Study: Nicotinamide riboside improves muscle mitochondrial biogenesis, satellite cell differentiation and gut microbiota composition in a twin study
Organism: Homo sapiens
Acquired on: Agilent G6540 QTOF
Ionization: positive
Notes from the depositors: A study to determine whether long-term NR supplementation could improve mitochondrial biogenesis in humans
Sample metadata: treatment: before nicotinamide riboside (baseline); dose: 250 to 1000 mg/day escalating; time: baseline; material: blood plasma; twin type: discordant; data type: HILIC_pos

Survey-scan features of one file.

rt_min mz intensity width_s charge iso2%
7.69 721.004 4.8e2 3 - -
7.69 458.015 4.1e2 3 - -
7.69 377.324 3.9e2 6 - -
7.70 225.130 4.9e2 4 - -
7.70 273.253 4.6e2 10 - -
7.70 384.402 4.2e2 9 - -
7.70 351.327 3.8e2 6 - -
7.71 226.179 6.9e2 7 - -
7.71 103.050 4.6e2 8 - -
7.72 105.954 1.4e3 12 - -
7.72 664.457 7.1e2 20 - -
7.72 157.134 4.2e2 19 - -
7.73 538.539 4.7e2 23 - -
7.74 428.340 4.1e2 9 - -
7.75 64.016 1.2e3 13 - -
7.75 145.076 5.0e2 19 - -
7.75 235.002 4.7e2 6 - -
7.76 527.434 4.7e2 28 - -
7.77 123.055 4.5e2 6 - -
7.77 358.092 3.8e2 4 - -
7.78 708.508 6.6e2 28 - -
7.79 364.340 8.7e2 6 - -
7.81 141.958 9.8e2 9 - -
7.81 336.318 5.7e2 8 - -
7.82 181.134 4.9e2 4 - -
7.83 168.124 8.3e2 2 - -
7.84 182.985 1.0e3 15 - -
7.84 347.016 7.3e2 22 - -
7.84 312.362 5.9e2 23 - -
7.84 325.200 4.9e2 4 - -
7.84 402.358 4.1e2 10 - -
7.85 147.077 4.4e2 11 - -
7.86 199.129 6.6e2 5 - -
7.86 437.351 5.8e2 6 - -
7.87 380.337 7.3e2 27 - -
7.87 312.326 4.4e2 10 - -
7.88 227.172 5.8e2 14 - -
7.88 413.266 5.4e2 9 - -
7.88 184.985 4.6e2 14 - -
7.89 336.323 5.9e2 17 - -
7.89 112.038 4.7e2 11 - -
7.89 162.125 4.0e2 13 - -
7.90 123.083 9.5e2 4 - -
7.90 435.323 8.9e2 15 - -
7.90 584.472 5.8e2 56 - -
7.90 237.234 5.2e2 13 - -
7.90 333.296 3.9e2 4 - -
7.91 199.131 8.5e2 4 - -
7.91 239.149 6.2e2 15 - -
7.92 132.102 1.2e3 4 - -
7.92 263.011 6.1e2 4 - -
7.93 212.144 6.7e2 27 - -
7.93 146.080 4.8e2 11 - -
7.94 424.363 1.1e3 23 - -
7.94 149.024 1.1e3 8 - -
7.94 276.196 9.8e2 6 - -
7.94 350.933 8.8e2 3 - -
7.94 322.285 5.9e2 29 - -
7.94 284.914 5.4e2 2 - -
7.94 395.357 5.1e2 12 - -
7.94 475.836 4.3e2 2 - -
7.95 263.087 2.3e3 4 - -
7.95 366.911 1.4e3 2 - -
7.95 382.881 1.2e3 2 - -
7.95 526.431 1.1e3 45 - -
7.95 675.676 1.1e3 4 1 -
7.95 465.925 6.8e2 3 - -
7.95 208.133 6.4e2 42 - -
7.95 387.838 5.3e2 3 - -
7.95 276.965 5.2e2 3 - -
7.95 439.381 5.1e2 18 - -
7.95 142.098 4.7e2 21 - -
7.96 262.888 7.5e2 4 - -
7.96 308.915 7.4e2 5 - -
7.96 234.948 6.6e2 11 - -
7.96 486.855 4.4e2 3 - -
7.96 311.313 4.3e2 27 - -
7.96 352.927 4.1e2 2 - -
7.96 134.044 4.0e2 4 - -
7.97 142.938 1.3e3 7 - -
7.97 364.343 7.4e2 12 - -
7.97 600.467 6.0e2 22 - -
7.97 272.231 5.9e2 12 - -
7.97 313.873 3.9e2 7 - -
7.98 202.996 4.5e2 10 - -
7.99 347.019 6.3e2 5 - -
7.99 243.287 5.6e2 21 - -
7.99 114.054 5.2e2 7 - -
7.99 139.050 4.6e2 13 - -
8.00 226.178 5.7e2 7 - -
8.00 358.367 4.9e2 20 - -
8.00 266.221 4.5e2 13 - -
8.01 168.122 6.8e2 10 - -
8.01 237.230 5.3e2 8 - -
8.01 566.568 4.2e2 5 - -
8.01 385.350 4.1e2 4 - -
8.02 195.185 7.1e2 4 - -
8.02 141.959 6.7e2 4 - -
8.02 384.404 5.1e2 13 - -
8.02 325.203 4.5e2 5 - -
8.02 251.185 3.9e2 7 - -
8.03 394.165 9.5e2 16 - -
8.04 279.160 4.6e2 43 - -
8.06 193.141 8.0e2 14 - -
8.06 679.510 3.8e2 13 - -
8.07 165.112 5.5e2 22 - -
8.07 162.127 3.8e2 6 - -
8.08 384.348 1.1e3 30 - -
8.08 136.112 1.0e3 4 - -
8.08 340.352 4.6e2 10 - -
8.09 923.012 1.3e3 92 - -
8.09 218.975 8.2e2 9 - -
8.09 226.159 6.2e2 11 - -
8.09 346.008 5.0e2 2 - -
8.09 565.569 5.0e2 7 - -
8.09 707.491 4.1e2 7 - -
8.10 168.121 4.7e2 6 - -
8.11 123.055 5.0e2 12 - -
8.11 429.402 4.2e2 4 - -
8.12 218.980 1.2e3 2 - -
8.12 316.321 4.4e2 23 - -
8.12 199.135 3.9e2 9 - -
8.13 307.914 7.3e2 13 - -
8.13 148.111 3.9e2 8 - -
8.14 64.015 1.8e3 8 - -
8.14 604.793 7.4e2 4 - -
8.14 245.914 5.5e2 4 - -
8.14 188.918 5.5e2 7 - -
8.14 412.864 4.5e2 7 - -
8.14 453.890 4.0e2 7 - -
8.14 425.365 3.9e2 10 - -
8.15 318.877 2.3e3 7 - -
8.15 385.902 2.2e3 4 - -
8.15 578.791 1.3e3 4 - -
8.15 350.329 8.8e2 6 - -
8.15 413.266 6.1e2 11 - -
8.15 682.750 4.9e2 4 - -
8.16 344.876 2.1e3 5 - -
8.16 474.834 1.5e3 3 - -
8.16 282.906 1.3e3 12 - -
8.16 386.864 9.1e2 9 - -
8.16 139.122 8.0e2 12 - -
8.17 84.959 1.8e3 7 - -
8.17 359.903 1.7e3 5 - -
8.17 323.931 1.2e3 10 - -
8.17 516.822 1.0e3 6 - -
8.17 556.442 6.2e2 15 - -
8.17 103.050 6.0e2 8 - -
8.17 483.409 4.9e2 21 - -
8.17 296.970 4.4e2 4 - -
8.17 646.780 4.1e2 4 - -
8.17 480.795 3.9e2 6 - -
8.18 227.157 5.5e2 4 - -
8.18 184.144 4.8e2 7 - -
8.19 199.130 5.6e2 10 - -
8.20 157.170 6.8e2 6 - -
8.20 211.002 6.1e2 4 - -
8.20 226.162 5.0e2 6 - -
8.20 364.958 4.6e2 11 - -
8.20 439.383 4.5e2 12 - -
8.21 235.001 1.4e3 21 - -
8.21 427.889 7.7e2 4 - -
8.22 193.974 8.4e2 7 - -
8.22 152.947 6.1e2 22 - -
8.23 193.143 6.4e2 9 - -
8.23 177.957 6.1e2 5 - -
8.23 664.460 5.7e2 5 - -
8.23 336.325 5.5e2 8 - -
8.23 708.510 5.1e2 7 - -
8.23 394.162 4.9e2 4 - -
8.23 271.915 3.9e2 21 - -
8.24 350.893 6.0e2 12 - -
8.25 378.321 3.8e2 9 - -
8.26 162.127 4.1e2 4 - -
8.27 527.433 4.5e2 12 - -
8.27 584.470 3.9e2 6 - -
8.27 425.366 3.8e2 18 - -
8.28 452.394 8.1e2 24 - -
8.28 540.446 5.5e2 37 - -
8.28 340.350 4.8e2 14 - -
8.30 111.055 4.9e2 13 - -
8.31 114.056 4.1e2 10 - -
8.31 151.035 4.1e2 6 - -
8.32 226.179 5.9e2 7 - -
8.32 124.039 5.7e2 7 - -
8.32 211.003 4.8e2 6 - -
8.33 227.175 7.5e2 18 - -
8.33 226.159 7.4e2 13 - -
8.34 384.402 6.2e2 24 - -
8.34 261.961 5.3e2 3 - -
8.34 239.150 4.2e2 21 - -
8.34 709.511 3.8e2 13 - -
8.35 222.113 9.0e2 49 - -
8.35 114.091 4.3e2 4 - -
8.36 382.379 1.2e3 20 - -
8.37 208.134 6.9e2 10 - -
8.37 243.288 4.7e2 8 - -
8.37 565.567 4.1e2 13 - -
8.38 322.283 4.2e2 5 - -
8.39 395.356 4.6e2 9 - -
